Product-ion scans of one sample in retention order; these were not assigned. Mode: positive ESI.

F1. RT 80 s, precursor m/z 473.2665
| m/z | rel. int. |
|---|---|
| 157.0377 | 245 |
| 165.1118 | 144 |
| 225.2630 | 186 |
| 283.1690 | 246 |
| 325.2575 | 216 |
| 328.3416 | 183 |
| 353.1572 | 322 |
| 390.9102 | 342 |
| 399.2524 | 999 |
| 408.7566 | 567 |
| 431.3296 | 241 |
| 441.2852 | 119 |
| 445.2663 | 138 |
| 455.0616 | 317 |

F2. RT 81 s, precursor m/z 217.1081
| m/z | rel. int. |
|---|---|
| 81.0497 | 10 |
| 84.9816 | 38 |
| 111.1015 | 160 |
| 127.0240 | 40 |
| 129.1353 | 103 |
| 143.1752 | 44 |
| 155.1457 | 639 |
| 158.1196 | 141 |
| 173.1498 | 999 |
| 199.1482 | 757 |

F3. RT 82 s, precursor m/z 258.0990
| m/z | rel. int. |
|---|---|
| 124.8825 | 15 |
| 175.1835 | 15 |
| 213.0448 | 14 |
| 258.0971 | 999 |

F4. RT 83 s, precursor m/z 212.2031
| m/z | rel. int. |
|---|---|
| 136.1742 | 999 |
| 140.1555 | 207 |
| 141.1614 | 576 |
| 152.0464 | 687 |
| 166.1683 | 145 |
| 177.9939 | 197 |
| 179.1888 | 453 |

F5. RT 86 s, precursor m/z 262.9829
| m/z | rel. int. |
|---|---|
| 95.1288 | 90 |
| 139.1756 | 176 |
| 149.0969 | 83 |
| 150.1799 | 83 |
| 175.1931 | 203 |
| 181.0469 | 35 |
| 203.0770 | 70 |
| 233.1685 | 41 |
| 245.2100 | 999 |

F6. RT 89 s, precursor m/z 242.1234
| m/z | rel. int. |
|---|---|
| 157.0940 | 136 |
| 180.9893 | 66 |
| 182.1761 | 502 |
| 183.2331 | 103 |
| 206.1582 | 486 |
| 224.2015 | 999 |
| 225.2822 | 302 |

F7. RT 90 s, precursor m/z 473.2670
| m/z | rel. int. |
|---|---|
| 257.3030 | 165 |
| 297.0294 | 263 |
| 317.0892 | 233 |
| 333.2267 | 174 |
| 340.9525 | 167 |
| 369.1788 | 341 |
| 370.8306 | 183 |
| 387.8554 | 237 |
| 391.1562 | 380 |
| 401.1285 | 445 |
| 405.2325 | 180 |
| 414.8936 | 333 |
| 437.1937 | 603 |
| 455.3393 | 999 |

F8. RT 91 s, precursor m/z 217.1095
| m/z | rel. int. |
|---|---|
| 81.0274 | 24 |
| 111.0734 | 51 |
| 128.8837 | 79 |
| 155.0655 | 893 |
| 171.0885 | 91 |
| 173.1797 | 856 |
| 189.0684 | 106 |
| 199.2055 | 999 |

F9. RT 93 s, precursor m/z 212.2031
| m/z | rel. int. |
|---|---|
| 138.1467 | 139 |
| 152.1960 | 240 |
| 153.0355 | 78 |
| 180.0733 | 344 |
| 194.1831 | 353 |
| 195.1749 | 999 |

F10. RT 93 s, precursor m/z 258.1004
| m/z | rel. int. |
|---|---|
| 130.8716 | 25 |
| 154.1040 | 17 |
| 159.8664 | 17 |
| 256.2318 | 16 |
| 258.0987 | 999 |

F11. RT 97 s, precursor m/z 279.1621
| m/z | rel. int. |
|---|---|
| 94.0014 | 47 |
| 95.1064 | 85 |
| 109.1251 | 44 |
| 141.1801 | 36 |
| 149.0450 | 253 |
| 153.0614 | 57 |
| 188.8242 | 42 |
| 205.0909 | 999 |
| 218.1624 | 38 |
| 220.9828 | 146 |
| 229.1982 | 76 |
| 243.2848 | 297 |
| 261.2204 | 354 |
| 262.1020 | 74 |

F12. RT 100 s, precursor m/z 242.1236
| m/z | rel. int. |
|---|---|
| 139.1220 | 291 |
| 164.2018 | 145 |
| 208.0139 | 81 |
| 224.2397 | 649 |
| 225.2648 | 999 |

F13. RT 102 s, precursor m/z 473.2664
| m/z | rel. int. |
|---|---|
| 198.9300 | 484 |
| 221.1618 | 177 |
| 267.1994 | 391 |
| 384.8795 | 324 |
| 390.9702 | 289 |
| 392.0174 | 166 |
| 399.3638 | 373 |
| 405.3116 | 338 |
| 413.0373 | 999 |
| 415.1801 | 613 |
| 429.1489 | 329 |
| 430.4387 | 719 |
| 455.5162 | 287 |
| 456.3251 | 295 |

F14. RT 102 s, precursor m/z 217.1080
| m/z | rel. int. |
|---|---|
| 107.1073 | 79 |
| 111.0863 | 143 |
| 125.0319 | 113 |
| 127.1137 | 16 |
| 155.0259 | 619 |
| 157.2017 | 28 |
| 159.1713 | 17 |
| 173.0873 | 999 |
| 199.1733 | 609 |

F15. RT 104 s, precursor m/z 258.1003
| m/z | rel. int. |
|---|---|
| 160.1437 | 17 |
| 186.0601 | 17 |
| 187.7968 | 20 |
| 232.9097 | 18 |
| 252.0441 | 17 |
| 258.0971 | 999 |

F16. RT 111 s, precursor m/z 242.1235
| m/z | rel. int. |
|---|---|
| 105.0955 | 38 |
| 142.1037 | 605 |
| 159.9309 | 29 |
| 166.1817 | 70 |
| 179.2098 | 66 |
| 182.0619 | 123 |
| 184.2271 | 121 |
| 201.1140 | 136 |
| 207.2514 | 125 |
| 219.0808 | 220 |
| 224.1205 | 999 |
| 225.2586 | 870 |

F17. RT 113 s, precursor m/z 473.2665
| m/z | rel. int. |
|---|---|
| 149.1347 | 293 |
| 267.2062 | 569 |
| 319.3703 | 328 |
| 357.2856 | 216 |
| 381.4344 | 170 |
| 387.9389 | 409 |
| 389.3800 | 357 |
| 390.9534 | 999 |
| 399.3739 | 225 |
| 413.3236 | 179 |
| 415.2436 | 922 |
| 427.4014 | 552 |
| 437.1902 | 482 |
| 456.5083 | 736 |

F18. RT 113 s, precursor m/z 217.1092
| m/z | rel. int. |
|---|---|
| 95.0929 | 104 |
| 111.0871 | 17 |
| 129.1143 | 85 |
| 155.1084 | 640 |
| 158.1416 | 98 |
| 159.0850 | 21 |
| 173.1855 | 580 |
| 199.2108 | 999 |

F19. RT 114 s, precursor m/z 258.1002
| m/z | rel. int. |
|---|---|
| 131.1560 | 18 |
| 159.9634 | 16 |
| 224.0154 | 17 |
| 258.0971 | 999 |

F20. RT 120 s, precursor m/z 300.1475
| m/z | rel. int. |
|---|---|
| 62.0532 | 37 |
| 81.1081 | 19 |
| 99.8802 | 68 |
| 110.0731 | 19 |
| 225.0782 | 134 |
| 264.3157 | 16 |
| 265.2186 | 32 |
| 268.2923 | 999 |
| 269.2393 | 217 |
| 283.3173 | 585 |

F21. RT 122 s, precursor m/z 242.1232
| m/z | rel. int. |
|---|---|
| 84.1099 | 58 |
| 125.1059 | 35 |
| 139.0069 | 55 |
| 151.0272 | 27 |
| 196.2075 | 37 |
| 197.2139 | 155 |
| 211.1450 | 18 |
| 214.2390 | 123 |
| 224.2131 | 396 |
| 225.2176 | 999 |

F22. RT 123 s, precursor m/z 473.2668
| m/z | rel. int. |
|---|---|
| 191.1227 | 144 |
| 274.9159 | 155 |
| 285.2380 | 406 |
| 327.2620 | 167 |
| 341.2743 | 250 |
| 385.0021 | 217 |
| 391.0322 | 868 |
| 399.6680 | 443 |
| 413.2853 | 493 |
| 414.8648 | 999 |
| 430.1305 | 458 |
| 431.1530 | 203 |
| 449.8634 | 133 |
| 455.4086 | 239 |

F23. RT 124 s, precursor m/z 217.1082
| m/z | rel. int. |
|---|---|
| 129.0438 | 196 |
| 155.1692 | 999 |
| 158.0448 | 41 |
| 173.1687 | 958 |
| 199.2000 | 382 |

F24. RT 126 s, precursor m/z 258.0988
| m/z | rel. int. |
|---|---|
| 121.0179 | 18 |
| 166.1149 | 18 |
| 204.9159 | 17 |
| 225.0202 | 19 |
| 238.1205 | 16 |
| 258.0971 | 999 |

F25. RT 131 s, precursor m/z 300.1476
| m/z | rel. int. |
|---|---|
| 85.0942 | 34 |
| 128.9713 | 74 |
| 136.0941 | 110 |
| 156.1253 | 39 |
| 169.0757 | 69 |
| 201.2283 | 39 |
| 208.1812 | 108 |
| 253.1718 | 130 |
| 268.2879 | 999 |
| 269.2031 | 52 |
| 272.3114 | 132 |
| 281.3251 | 106 |
| 282.2386 | 461 |
| 283.3405 | 69 |

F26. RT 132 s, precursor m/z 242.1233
| m/z | rel. int. |
|---|---|
| 102.1250 | 57 |
| 116.0298 | 38 |
| 120.9891 | 72 |
| 127.1567 | 49 |
| 141.1612 | 80 |
| 142.1252 | 103 |
| 150.1487 | 65 |
| 156.1165 | 140 |
| 200.1963 | 84 |
| 207.1555 | 106 |
| 224.2252 | 868 |
| 225.1409 | 999 |

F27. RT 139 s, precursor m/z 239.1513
| m/z | rel. int. |
|---|---|
| 89.0952 | 380 |
| 133.0785 | 999 |
| 151.1396 | 92 |
| 177.1413 | 286 |
| 193.2469 | 14 |
| 195.1925 | 92 |
| 221.2102 | 87 |

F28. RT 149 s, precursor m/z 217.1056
| m/z | rel. int. |
|---|---|
| 102.9428 | 39 |
| 111.1288 | 292 |
| 128.1374 | 37 |
| 143.0526 | 284 |
| 147.1623 | 110 |
| 155.1781 | 322 |
| 156.0199 | 143 |
| 157.1644 | 143 |
| 172.1141 | 119 |
| 173.2042 | 94 |
| 199.1921 | 999 |

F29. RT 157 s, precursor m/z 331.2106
| m/z | rel. int. |
|---|---|
| 116.0913 | 27 |
| 185.1197 | 999 |
| 187.2051 | 106 |
| 199.1935 | 199 |
| 203.2484 | 41 |
| 249.0781 | 59 |
| 252.9428 | 51 |
| 256.3002 | 41 |
| 263.0458 | 26 |
| 268.2968 | 21 |
| 270.2491 | 59 |
| 273.1417 | 29 |
| 285.2351 | 71 |
| 313.3771 | 103 |

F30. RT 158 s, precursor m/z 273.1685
| m/z | rel. int. |
|---|---|
| 111.1078 | 100 |
| 173.1183 | 67 |
| 183.0762 | 142 |
| 185.1040 | 31 |
| 212.1692 | 999 |
| 215.0047 | 552 |
| 216.7943 | 82 |
| 228.1351 | 312 |
| 237.1058 | 120 |
| 241.0135 | 611 |
| 242.1856 | 181 |
| 255.2380 | 317 |

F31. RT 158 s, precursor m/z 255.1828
| m/z | rel. int. |
|---|---|
| 90.9769 | 175 |
| 104.9927 | 999 |
| 155.1188 | 27 |
| 172.9804 | 46 |
| 186.9963 | 66 |
| 255.1829 | 670 |

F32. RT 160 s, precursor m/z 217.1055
| m/z | rel. int. |
|---|---|
| 111.1222 | 85 |
| 157.9331 | 52 |
| 161.1766 | 39 |
| 173.1507 | 970 |
| 181.1896 | 55 |
| 199.1316 | 999 |
| 202.0513 | 39 |

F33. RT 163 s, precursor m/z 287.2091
| m/z | rel. int. |
|---|---|
| 87.0537 | 61 |
| 146.9939 | 67 |
| 155.1037 | 71 |
| 184.2080 | 196 |
| 187.0780 | 181 |
| 205.1465 | 72 |
| 226.2418 | 248 |
| 227.1442 | 77 |
| 229.1847 | 71 |
| 243.1407 | 67 |
| 255.1629 | 999 |
| 257.2901 | 115 |
| 269.2579 | 404 |
| 270.1167 | 114 |

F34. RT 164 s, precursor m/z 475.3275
| m/z | rel. int. |
|---|---|
| 140.0977 | 172 |
| 372.4390 | 214 |
| 395.2305 | 240 |
| 407.0363 | 393 |
| 408.1832 | 199 |
| 411.8664 | 228 |
| 417.1451 | 740 |
| 429.3356 | 178 |
| 430.4417 | 290 |
| 431.1201 | 497 |
| 439.4159 | 441 |
| 443.2877 | 265 |
| 457.3333 | 999 |
| 458.5353 | 649 |

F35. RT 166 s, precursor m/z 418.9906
| m/z | rel. int. |
|---|---|
| 104.9926 | 735 |
| 172.9810 | 199 |
| 186.9960 | 999 |
| 216.0247 | 40 |
| 254.9844 | 51 |
| 256.9706 | 43 |
| 257.2128 | 40 |
| 269.0010 | 76 |
| 276.1922 | 46 |
| 287.8963 | 41 |
| 344.3357 | 45 |

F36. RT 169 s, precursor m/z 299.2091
| m/z | rel. int. |
|---|---|
| 99.1374 | 122 |
| 198.2297 | 999 |
| 199.1242 | 363 |
| 225.1749 | 123 |
| 228.0887 | 137 |
| 241.2642 | 119 |
| 246.2279 | 79 |
| 255.1525 | 144 |
| 256.2503 | 113 |
| 257.2416 | 81 |
| 267.1871 | 254 |
| 268.2858 | 372 |
| 281.1263 | 441 |
| 282.2661 | 500 |

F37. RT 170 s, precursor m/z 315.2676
| m/z | rel. int. |
|---|---|
| 128.9534 | 15 |
| 158.0200 | 10 |
| 182.9153 | 10 |
| 254.2125 | 999 |
| 274.9111 | 20 |
| 307.0724 | 10 |
| 315.2646 | 414 |

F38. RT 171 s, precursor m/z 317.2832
| m/z | rel. int. |
|---|---|
| 92.9087 | 10 |
| 128.9540 | 317 |
| 234.9188 | 194 |
| 256.2061 | 16 |
| 256.2282 | 999 |
| 317.2809 | 553 |

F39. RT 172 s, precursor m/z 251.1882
| m/z | rel. int. |
|---|---|
| 59.0724 | 486 |
| 117.1251 | 999 |
| 128.8931 | 197 |
| 132.9784 | 42 |
| 134.9621 | 33 |
| 137.1750 | 21 |
| 153.1605 | 29 |
| 174.1167 | 42 |
| 175.1619 | 578 |
| 195.2099 | 41 |
| 205.2481 | 52 |
| 206.2291 | 45 |
| 215.1238 | 110 |
| 233.1622 | 643 |

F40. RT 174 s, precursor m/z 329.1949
| m/z | rel. int. |
|---|---|
| 174.9594 | 90 |
| 218.9915 | 84 |
| 243.1003 | 136 |
| 246.9738 | 118 |
| 250.9623 | 337 |
| 253.0480 | 583 |
| 255.1909 | 126 |
| 268.2094 | 999 |
| 269.3094 | 89 |
| 287.2195 | 81 |
| 293.3259 | 105 |
| 297.2087 | 190 |
| 311.1751 | 224 |
| 312.2049 | 65 |

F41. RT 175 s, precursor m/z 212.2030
| m/z | rel. int. |
|---|---|
| 72.0756 | 697 |
| 100.0526 | 313 |
| 109.0070 | 85 |
| 127.1351 | 182 |
| 141.1449 | 282 |
| 142.1554 | 53 |
| 145.1128 | 349 |
| 149.9163 | 173 |
| 179.1437 | 75 |
| 195.2458 | 999 |

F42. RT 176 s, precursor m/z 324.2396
| m/z | rel. int. |
|---|---|
| 115.0899 | 72 |
| 141.1061 | 117 |
| 144.1089 | 122 |
| 164.9207 | 75 |
| 186.1997 | 111 |
| 219.1418 | 125 |
| 238.1019 | 74 |
| 253.2511 | 70 |
| 271.2385 | 106 |
| 278.2592 | 69 |
| 279.2768 | 96 |
| 288.3502 | 137 |
| 289.3062 | 637 |
| 307.2711 | 999 |

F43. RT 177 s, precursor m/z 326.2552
| m/z | rel. int. |
|---|---|
| 102.0768 | 97 |
| 128.9888 | 157 |
| 149.1851 | 102 |
| 204.1494 | 156 |
| 226.1376 | 149 |
| 240.2956 | 206 |
| 241.1611 | 95 |
| 244.8737 | 114 |
| 250.9874 | 250 |
| 266.1436 | 175 |
| 281.2119 | 114 |
| 291.2697 | 141 |
| 308.1635 | 504 |
| 309.2596 | 999 |

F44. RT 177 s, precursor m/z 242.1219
| m/z | rel. int. |
|---|---|
| 84.0345 | 30 |
| 120.0342 | 136 |
| 142.1194 | 218 |
| 184.1627 | 28 |
| 196.1353 | 69 |
| 197.0842 | 290 |
| 200.1472 | 133 |
| 207.2420 | 246 |
| 224.2758 | 999 |

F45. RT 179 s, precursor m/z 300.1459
| m/z | rel. int. |
|---|---|
| 101.0484 | 69 |
| 106.0857 | 45 |
| 125.0631 | 81 |
| 155.1362 | 158 |
| 199.1124 | 157 |
| 200.2120 | 147 |
| 225.1830 | 207 |
| 227.0589 | 45 |
| 239.1048 | 52 |
| 254.2643 | 999 |
| 267.2458 | 136 |
| 282.3253 | 574 |
| 283.1883 | 919 |
| 292.2983 | 97 |

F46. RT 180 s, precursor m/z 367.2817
| m/z | rel. int. |
|---|---|
| 117.0272 | 808 |
| 175.0649 | 974 |
| 221.1078 | 124 |
| 233.2041 | 580 |
| 251.2212 | 356 |
| 267.1833 | 304 |
| 285.0320 | 189 |
| 291.0064 | 112 |
| 309.1889 | 999 |
| 321.2076 | 120 |
| 322.4010 | 130 |
| 335.2406 | 174 |
| 349.3271 | 650 |
| 350.3965 | 295 |

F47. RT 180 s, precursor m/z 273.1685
| m/z | rel. int. |
|---|---|
| 105.9139 | 55 |
| 108.1010 | 60 |
| 166.1171 | 60 |
| 273.1682 | 999 |

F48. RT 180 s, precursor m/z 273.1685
| m/z | rel. int. |
|---|---|
| 69.0400 | 43 |
| 128.0864 | 84 |
| 191.1207 | 59 |
| 197.2415 | 153 |
| 202.1632 | 48 |
| 211.2330 | 53 |
| 215.1245 | 166 |
| 217.1474 | 82 |
| 231.1785 | 44 |
| 242.2223 | 145 |
| 255.2973 | 999 |

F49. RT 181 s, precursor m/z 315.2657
| m/z | rel. int. |
|---|---|
| 254.2123 | 999 |
| 315.2651 | 211 |

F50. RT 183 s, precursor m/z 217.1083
| m/z | rel. int. |
|---|---|
| 85.0744 | 40 |
| 130.0645 | 77 |
| 133.0197 | 82 |
| 139.1164 | 96 |
| 142.0911 | 95 |
| 145.0033 | 46 |
| 155.0594 | 448 |
| 156.9939 | 60 |
| 158.1120 | 175 |
| 173.1615 | 999 |
| 181.1513 | 162 |
| 182.1609 | 42 |
| 199.2301 | 962 |
| 200.1896 | 63 |

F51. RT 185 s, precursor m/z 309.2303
| m/z | rel. int. |
|---|---|
| 117.0683 | 752 |
| 151.1514 | 40 |
| 157.1660 | 60 |
| 167.1435 | 57 |
| 175.2132 | 999 |
| 176.1964 | 61 |
| 193.2195 | 140 |
| 233.1332 | 420 |
| 237.1400 | 112 |
| 249.0799 | 49 |
| 251.2340 | 154 |
| 281.2298 | 50 |
| 291.2677 | 464 |
| 292.2130 | 50 |

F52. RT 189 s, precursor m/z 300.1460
| m/z | rel. int. |
|---|---|
| 101.1331 | 46 |
| 109.0464 | 49 |
| 115.1563 | 48 |
| 127.0882 | 148 |
| 197.9691 | 61 |
| 240.2733 | 97 |
| 243.2823 | 230 |
| 254.3170 | 999 |
| 267.2620 | 47 |
| 269.3151 | 487 |
| 272.1666 | 130 |
| 281.8669 | 49 |
| 283.2883 | 484 |
| 283.9231 | 59 |

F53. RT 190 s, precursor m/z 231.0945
| m/z | rel. int. |
|---|---|
| 93.8864 | 22 |
| 101.8819 | 19 |
| 112.9941 | 21 |
| 122.0610 | 26 |
| 129.9465 | 19 |
| 195.0780 | 23 |
| 197.8679 | 19 |
| 215.8550 | 24 |
| 228.1565 | 20 |
| 228.8904 | 22 |
| 231.0943 | 999 |

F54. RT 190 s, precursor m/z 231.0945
| m/z | rel. int. |
|---|---|
| 85.0395 | 224 |
| 98.9293 | 100 |
| 104.1342 | 287 |
| 129.1473 | 421 |
| 144.1414 | 29 |
| 157.0446 | 483 |
| 162.1790 | 369 |
| 173.1026 | 681 |
| 174.0006 | 180 |
| 185.0172 | 354 |
| 213.1940 | 999 |

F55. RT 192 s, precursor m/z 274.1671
| m/z | rel. int. |
|---|---|
| 59.9411 | 73 |
| 103.0673 | 69 |
| 116.0641 | 56 |
| 168.2184 | 101 |
| 172.1727 | 127 |
| 174.1476 | 64 |
| 197.0865 | 147 |
| 213.2489 | 64 |
| 215.1043 | 68 |
| 216.1553 | 112 |
| 239.1296 | 67 |
| 242.0886 | 179 |
| 256.2744 | 999 |
| 257.2388 | 575 |

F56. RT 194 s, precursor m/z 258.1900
| m/z | rel. int. |
|---|---|
| 112.0225 | 206 |
| 158.0402 | 220 |
| 170.0588 | 33 |
| 174.0937 | 106 |
| 212.1297 | 102 |
| 214.2017 | 388 |
| 217.0667 | 70 |
| 229.0748 | 215 |
| 229.8231 | 549 |
| 231.0039 | 874 |
| 232.0859 | 576 |
| 241.2551 | 999 |

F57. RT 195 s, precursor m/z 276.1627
| m/z | rel. int. |
|---|---|
| 165.0660 | 53 |
| 171.1395 | 118 |
| 173.1170 | 187 |
| 173.9643 | 88 |
| 186.2144 | 51 |
| 196.1778 | 98 |
| 205.1868 | 62 |
| 206.1196 | 17 |
| 216.1944 | 94 |
| 218.1715 | 999 |
| 220.1859 | 160 |
| 248.9210 | 17 |
| 258.1744 | 187 |
| 259.2414 | 107 |

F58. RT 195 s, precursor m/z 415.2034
| m/z | rel. int. |
|---|---|
| 115.0787 | 146 |
| 119.0961 | 999 |
| 126.9954 | 90 |
| 268.1738 | 94 |
| 295.0268 | 187 |
| 298.2595 | 94 |
| 314.2033 | 88 |
| 332.8974 | 191 |
| 355.2665 | 250 |
| 356.3339 | 117 |
| 371.1765 | 159 |
| 379.6885 | 181 |
| 397.3001 | 850 |
| 398.3452 | 140 |

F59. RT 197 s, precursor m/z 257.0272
| m/z | rel. int. |
|---|---|
| 98.9753 | 23 |
| 116.9765 | 22 |
| 117.9494 | 17 |
| 138.8769 | 17 |
| 142.1593 | 40 |
| 172.9561 | 999 |
| 229.9147 | 19 |
| 230.0142 | 858 |
| 257.0247 | 36 |

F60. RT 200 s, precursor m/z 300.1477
| m/z | rel. int. |
|---|---|
| 127.0793 | 71 |
| 162.1965 | 84 |
| 198.1756 | 118 |
| 200.1040 | 94 |
| 224.2704 | 105 |
| 231.0426 | 73 |
| 237.1497 | 99 |
| 238.2313 | 97 |
| 264.1848 | 64 |
| 268.2265 | 999 |
| 269.3363 | 310 |
| 272.2823 | 112 |
| 282.3285 | 577 |
| 283.2327 | 755 |

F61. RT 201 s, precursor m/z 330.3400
| m/z | rel. int. |
|---|---|
| 123.9520 | 12 |
| 145.1040 | 13 |
| 145.8413 | 11 |
| 199.0877 | 11 |
| 258.1920 | 14 |
| 330.3377 | 999 |

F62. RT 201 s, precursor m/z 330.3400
| m/z | rel. int. |
|---|---|
| 76.9870 | 122 |
| 158.1829 | 114 |
| 203.1178 | 134 |
| 217.1453 | 101 |
| 238.2733 | 338 |
| 253.2163 | 226 |
| 255.0357 | 107 |
| 259.1368 | 145 |
| 268.2849 | 251 |
| 269.3039 | 999 |
| 288.9911 | 129 |
| 301.3759 | 115 |
| 303.2197 | 212 |
| 312.2455 | 798 |

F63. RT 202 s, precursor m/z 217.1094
| m/z | rel. int. |
|---|---|
| 131.0867 | 82 |
| 131.9671 | 48 |
| 138.9927 | 97 |
| 155.0492 | 996 |
| 156.9785 | 80 |
| 158.0809 | 30 |
| 173.1471 | 999 |
| 199.1360 | 720 |

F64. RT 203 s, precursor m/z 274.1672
| m/z | rel. int. |
|---|---|
| 86.0341 | 27 |
| 128.9049 | 187 |
| 156.1125 | 199 |
| 189.2061 | 187 |
| 202.1429 | 78 |
| 215.2369 | 81 |
| 239.0292 | 38 |
| 256.2726 | 999 |

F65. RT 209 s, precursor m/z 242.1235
| m/z | rel. int. |
|---|---|
| 96.8615 | 14 |
| 96.9106 | 15 |
| 113.0124 | 14 |
| 114.0503 | 23 |
| 115.0206 | 15 |
| 115.9112 | 18 |
| 123.1174 | 27 |
| 130.9089 | 15 |
| 168.0584 | 186 |
| 186.0692 | 91 |
| 212.7973 | 22 |
| 224.1653 | 17 |
| 235.8082 | 16 |
| 242.1212 | 999 |

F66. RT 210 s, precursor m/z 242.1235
| m/z | rel. int. |
|---|---|
| 139.1127 | 28 |
| 141.1106 | 32 |
| 142.1195 | 51 |
| 150.1561 | 25 |
| 161.1350 | 80 |
| 165.1690 | 40 |
| 168.0834 | 139 |
| 169.1510 | 34 |
| 186.1147 | 405 |
| 188.0984 | 97 |
| 201.0221 | 44 |
| 224.2410 | 588 |
| 225.2257 | 999 |

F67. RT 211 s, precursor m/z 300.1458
| m/z | rel. int. |
|---|---|
| 143.0309 | 102 |
| 199.2194 | 98 |
| 200.1114 | 146 |
| 224.9026 | 67 |
| 238.2427 | 126 |
| 240.2654 | 190 |
| 243.1501 | 293 |
| 244.1846 | 86 |
| 254.2498 | 752 |
| 255.2260 | 280 |
| 268.2667 | 999 |
| 271.1425 | 108 |
| 282.2753 | 693 |
| 283.2239 | 854 |

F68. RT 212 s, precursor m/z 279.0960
| m/z | rel. int. |
|---|---|
| 89.0680 | 594 |
| 111.1019 | 198 |
| 127.1448 | 157 |
| 133.0022 | 176 |
| 148.9850 | 384 |
| 163.1580 | 188 |
| 167.0445 | 144 |
| 173.1862 | 302 |
| 177.1403 | 395 |
| 195.2349 | 999 |
| 205.0137 | 389 |
| 221.1919 | 308 |
| 233.2097 | 112 |
| 251.2494 | 107 |

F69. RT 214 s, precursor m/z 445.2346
| m/z | rel. int. |
|---|---|
| 362.9225 | 157 |
| 364.1097 | 50 |
| 384.1589 | 61 |
| 385.2138 | 92 |
| 387.1308 | 63 |
| 392.7018 | 76 |
| 409.2500 | 48 |
| 410.1436 | 50 |
| 413.2827 | 71 |
| 416.8011 | 92 |
| 427.3936 | 114 |
| 428.2430 | 45 |
| 429.1352 | 999 |
| 436.9398 | 173 |

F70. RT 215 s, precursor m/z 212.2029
| m/z | rel. int. |
|---|---|
| 72.1879 | 795 |
| 86.2608 | 215 |
| 136.2066 | 908 |
| 138.2810 | 86 |
| 140.3557 | 434 |
| 150.2177 | 410 |
| 152.2306 | 342 |
| 153.3352 | 450 |
| 156.2467 | 129 |
| 170.2064 | 137 |
| 178.2842 | 163 |
| 179.2758 | 289 |
| 194.3013 | 999 |
| 195.1998 | 522 |

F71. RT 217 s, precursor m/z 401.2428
| m/z | rel. int. |
|---|---|
| 174.1132 | 93 |
| 275.0311 | 61 |
| 279.2784 | 60 |
| 301.3098 | 111 |
| 316.1859 | 86 |
| 327.1347 | 146 |
| 343.2350 | 999 |
| 344.2909 | 91 |
| 355.2418 | 131 |
| 368.7290 | 86 |
| 373.0956 | 117 |
| 383.3641 | 533 |
| 384.3478 | 255 |
| 392.8344 | 66 |

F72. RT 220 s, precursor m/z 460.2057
| m/z | rel. int. |
|---|---|
| 102.0744 | 13 |
| 138.0388 | 14 |
| 201.0009 | 30 |
| 241.2864 | 17 |
| 258.2129 | 41 |
| 312.0993 | 999 |
| 313.1478 | 11 |
| 329.1735 | 14 |
| 340.0991 | 87 |
| 375.1666 | 176 |
| 425.3655 | 17 |
| 441.4177 | 46 |
| 442.2382 | 189 |
| 443.3510 | 143 |

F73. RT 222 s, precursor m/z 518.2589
| m/z | rel. int. |
|---|---|
| 138.0555 | 120 |
| 201.0457 | 54 |
| 203.0617 | 27 |
| 219.0563 | 64 |
| 244.2550 | 22 |
| 258.1495 | 27 |
| 280.2628 | 23 |
| 312.1159 | 490 |
| 340.1112 | 23 |
| 375.1512 | 212 |
| 423.3473 | 23 |
| 437.7267 | 35 |
| 442.1933 | 117 |
| 460.2050 | 999 |

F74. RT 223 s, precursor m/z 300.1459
| m/z | rel. int. |
|---|---|
| 84.0592 | 153 |
| 99.1109 | 299 |
| 134.1064 | 66 |
| 137.1454 | 205 |
| 171.1377 | 61 |
| 188.1902 | 71 |
| 212.1605 | 67 |
| 226.2571 | 128 |
| 231.2618 | 398 |
| 255.2843 | 113 |
| 271.3315 | 218 |
| 273.2495 | 64 |
| 281.3356 | 999 |
| 283.2753 | 271 |

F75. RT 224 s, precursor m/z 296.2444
| m/z | rel. int. |
|---|---|
| 165.0753 | 14 |
| 167.1603 | 45 |
| 197.2068 | 25 |
| 217.0441 | 12 |
| 236.0034 | 129 |
| 242.2698 | 13 |
| 250.2550 | 20 |
| 260.2230 | 57 |
| 261.2230 | 89 |
| 266.3086 | 45 |
| 278.1590 | 164 |
| 279.2141 | 999 |

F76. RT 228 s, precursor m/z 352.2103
| m/z | rel. int. |
|---|---|
| 224.1494 | 158 |
| 258.1779 | 139 |
| 265.1434 | 500 |
| 277.3003 | 166 |
| 278.1855 | 195 |
| 280.1497 | 178 |
| 291.3389 | 160 |
| 292.3204 | 599 |
| 292.9640 | 127 |
| 293.9889 | 192 |
| 306.2206 | 239 |
| 317.1403 | 127 |
| 334.2639 | 999 |
| 335.2372 | 612 |

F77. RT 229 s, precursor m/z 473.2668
| m/z | rel. int. |
|---|---|
| 120.0018 | 224 |
| 301.2418 | 189 |
| 341.1609 | 321 |
| 359.3519 | 237 |
| 385.2088 | 281 |
| 391.0131 | 526 |
| 412.3481 | 315 |
| 413.0647 | 197 |
| 415.3092 | 999 |
| 428.2953 | 192 |
| 431.1680 | 190 |
| 432.4224 | 173 |
| 455.3737 | 311 |
| 456.3332 | 311 |

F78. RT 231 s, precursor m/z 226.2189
| m/z | rel. int. |
|---|---|
| 59.0115 | 179 |
| 84.1199 | 68 |
| 94.0425 | 276 |
| 95.0671 | 60 |
| 110.1377 | 197 |
| 123.0944 | 125 |
| 123.9932 | 200 |
| 137.1691 | 333 |
| 163.1410 | 38 |
| 166.1711 | 332 |
| 167.2125 | 999 |
| 170.2000 | 293 |
| 180.1861 | 315 |
| 191.2062 | 165 |

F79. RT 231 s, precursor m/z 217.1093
| m/z | rel. int. |
|---|---|
| 85.1086 | 55 |
| 111.1244 | 92 |
| 119.0812 | 29 |
| 135.0169 | 55 |
| 155.1378 | 406 |
| 158.1219 | 92 |
| 173.1694 | 509 |
| 173.7901 | 62 |
| 177.1798 | 122 |
| 199.2036 | 999 |

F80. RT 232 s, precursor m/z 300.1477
| m/z | rel. int. |
|---|---|
| 154.0862 | 7 |
| 167.1908 | 7 |
| 171.9419 | 7 |
| 188.1286 | 6 |
| 193.8321 | 7 |
| 197.1995 | 7 |
| 223.9807 | 8 |
| 268.2635 | 23 |
| 283.2864 | 8 |
| 300.1456 | 999 |

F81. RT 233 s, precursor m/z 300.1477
| m/z | rel. int. |
|---|---|
| 159.1171 | 133 |
| 180.1992 | 232 |
| 199.1206 | 147 |
| 238.1162 | 260 |
| 253.0245 | 236 |
| 254.2434 | 171 |
| 257.9431 | 175 |
| 265.2502 | 129 |
| 268.3362 | 358 |
| 269.1676 | 209 |
| 271.2755 | 159 |
| 282.2599 | 999 |
| 283.3008 | 758 |
| 284.0385 | 290 |

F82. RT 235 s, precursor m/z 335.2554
| m/z | rel. int. |
|---|---|
| 117.1416 | 56 |
| 119.1140 | 51 |
| 120.1303 | 55 |
| 131.8478 | 55 |
| 137.9248 | 53 |
| 193.1566 | 61 |
| 238.2169 | 679 |
| 250.9867 | 62 |
| 274.1941 | 999 |
| 299.2711 | 62 |
| 322.0228 | 57 |
| 327.9721 | 46 |
| 335.2519 | 217 |

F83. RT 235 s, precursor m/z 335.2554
| m/z | rel. int. |
|---|---|
| 121.1255 | 22 |
| 123.0819 | 10 |
| 201.1743 | 10 |
| 207.1888 | 12 |
| 238.3000 | 136 |
| 245.0727 | 13 |
| 274.1921 | 999 |
| 275.3006 | 41 |
| 291.2181 | 23 |
| 303.1571 | 17 |
| 307.0447 | 31 |
| 308.0053 | 13 |
| 317.2653 | 127 |

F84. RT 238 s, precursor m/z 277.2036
| m/z | rel. int. |
|---|---|
| 131.0874 | 60 |
| 149.0941 | 88 |
| 151.1049 | 257 |
| 163.1264 | 118 |
| 171.0984 | 999 |
| 177.1743 | 106 |
| 203.0544 | 583 |
| 206.2059 | 181 |
| 218.2209 | 123 |
| 219.1267 | 130 |
| 221.1688 | 87 |
| 241.2882 | 146 |
| 249.2658 | 166 |
| 259.2573 | 776 |

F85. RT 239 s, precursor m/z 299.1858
| m/z | rel. int. |
|---|---|
| 81.0140 | 86 |
| 97.0590 | 163 |
| 185.1726 | 106 |
| 207.2004 | 309 |
| 227.2556 | 329 |
| 237.1745 | 112 |
| 238.2824 | 999 |
| 241.1702 | 248 |
| 253.2869 | 145 |
| 254.1947 | 102 |
| 256.0621 | 148 |
| 258.2705 | 81 |
| 263.2624 | 659 |
| 281.2654 | 579 |

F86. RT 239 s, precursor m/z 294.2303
| m/z | rel. int. |
|---|---|
| 109.1311 | 28 |
| 167.1910 | 52 |
| 168.0652 | 70 |
| 181.2122 | 25 |
| 203.1874 | 29 |
| 221.2544 | 228 |
| 226.2500 | 127 |
| 235.1741 | 32 |
| 238.0603 | 30 |
| 252.2162 | 35 |
| 258.2520 | 266 |
| 266.2717 | 50 |
| 276.2799 | 470 |
| 277.2396 | 999 |

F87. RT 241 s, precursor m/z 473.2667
| m/z | rel. int. |
|---|---|
| 255.1684 | 155 |
| 311.2683 | 134 |
| 320.9314 | 225 |
| 357.2125 | 260 |
| 387.4508 | 221 |
| 388.0690 | 366 |
| 391.0956 | 502 |
| 400.9956 | 220 |
| 413.3376 | 339 |
| 415.1925 | 999 |
| 437.3240 | 136 |
| 447.8407 | 113 |
| 455.0989 | 619 |
| 456.2968 | 425 |

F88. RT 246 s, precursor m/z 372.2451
| m/z | rel. int. |
|---|---|
| 95.0617 | 13 |
| 105.0916 | 14 |
| 155.1006 | 12 |
| 211.8779 | 16 |
| 215.2043 | 13 |
| 318.2651 | 13 |
| 354.3419 | 36 |
| 360.6853 | 15 |
| 372.2447 | 999 |

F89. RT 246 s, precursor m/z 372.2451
| m/z | rel. int. |
|---|---|
| 111.0341 | 64 |
| 147.0369 | 66 |
| 229.0856 | 134 |
| 240.0984 | 89 |
| 242.1011 | 135 |
| 260.2895 | 224 |
| 301.2879 | 85 |
| 310.2918 | 85 |
| 311.1923 | 170 |
| 311.9837 | 124 |
| 325.3026 | 104 |
| 337.1689 | 115 |
| 354.1735 | 999 |
| 355.2406 | 534 |

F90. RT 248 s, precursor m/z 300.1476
| m/z | rel. int. |
|---|---|
| 155.9445 | 7 |
| 198.7713 | 9 |
| 200.1631 | 8 |
| 201.0968 | 8 |
| 239.2204 | 13 |
| 247.9635 | 8 |
| 255.0172 | 13 |
| 268.2648 | 15 |
| 269.2680 | 12 |
| 300.1458 | 999 |

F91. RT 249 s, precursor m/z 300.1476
| m/z | rel. int. |
|---|---|
| 101.1362 | 83 |
| 129.0911 | 136 |
| 191.1714 | 123 |
| 198.0127 | 230 |
| 207.2270 | 110 |
| 210.0775 | 123 |
| 225.0935 | 254 |
| 238.2690 | 999 |
| 241.2227 | 73 |
| 254.2632 | 212 |
| 272.3093 | 66 |
| 277.1782 | 162 |
| 281.3225 | 205 |
| 283.2445 | 566 |

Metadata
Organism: Homo sapiens
Instrument: LTQ Orbitrap Velos
Preparation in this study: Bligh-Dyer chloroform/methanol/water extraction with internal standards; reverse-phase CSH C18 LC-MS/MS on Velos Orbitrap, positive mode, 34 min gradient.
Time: 48 h
Treatment: viral protein NSP9 plasmid
Strain: HEK293T
Material: cells
Dataset: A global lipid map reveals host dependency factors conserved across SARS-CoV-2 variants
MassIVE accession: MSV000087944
